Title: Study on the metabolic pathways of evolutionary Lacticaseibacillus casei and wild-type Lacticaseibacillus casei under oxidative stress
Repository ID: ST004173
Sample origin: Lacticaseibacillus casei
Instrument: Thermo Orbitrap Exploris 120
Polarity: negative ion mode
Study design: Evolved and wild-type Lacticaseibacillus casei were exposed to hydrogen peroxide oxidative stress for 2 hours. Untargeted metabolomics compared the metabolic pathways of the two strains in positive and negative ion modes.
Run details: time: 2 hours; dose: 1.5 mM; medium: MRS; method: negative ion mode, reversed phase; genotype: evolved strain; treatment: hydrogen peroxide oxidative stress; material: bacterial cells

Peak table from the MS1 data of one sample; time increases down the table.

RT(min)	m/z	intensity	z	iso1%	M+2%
3.51	535.2399	4.7e5	-	-	-
3.51	448.2308	4.2e5	-	-	-
3.51	326.1723	2.9e6	1	17	-
3.51	858.4012	2.8e6	1	48	14
3.51	328.2243	1.5e6	1	19	-
3.51	75.8203	7.1e5	-	-	-
3.51	300.1356	6.6e5	-	-	-
3.51	427.2196	6.4e5	-	-	-
3.51	364.2008	4.8e5	-	-	-
3.51	487.2585	4.6e5	-	-	-
3.51	385.2460	4.4e5	-	-	-
3.51	334.1775	4.3e5	-	-	-
3.51	705.3947	4.3e5	-	-	-
3.51	520.2464	3.9e5	1	34	-
3.52	674.3162	1.6e6	1	32	-
3.52	362.1489	1.1e6	1	16	33
3.52	551.3200	5.0e5	1	36	-
3.52	892.4545	2.2e6	2	89	-
3.52	357.2143	1.5e6	1	20	-
3.52	178.0511	1.3e6	-	-	-
3.52	415.1991	7.2e5	1	28	-
3.52	344.1827	4.9e5	-	-	-
3.52	469.2314	4.2e5	-	-	-
3.52	70.3699	4.2e5	-	-	-
3.52	362.1355	4.1e5	-	-	-
3.52	723.3690	4.0e5	1	41	-
3.52	210.0773	3.9e5	-	-	-
3.52	589.2637	3.8e5	-	-	-
3.52	462.2463	3.8e5	-	-	-
3.53	315.1200	2.3e6	1	12	-
3.53	304.1040	1.1e6	1	17	-
3.53	573.2893	5.8e5	-	-	-
3.53	378.1672	5.5e5	-	-	-
3.53	449.2042	4.5e5	-	-	-
3.53	665.3278	4.0e5	-	-	-
3.53	551.2840	3.3e6	1	32	6
3.53	652.3681	7.3e5	-	-	-
3.53	366.1802	5.6e5	-	-	-
3.53	233.0569	5.0e5	-	-	-
3.53	584.2130	4.6e5	1	29	35
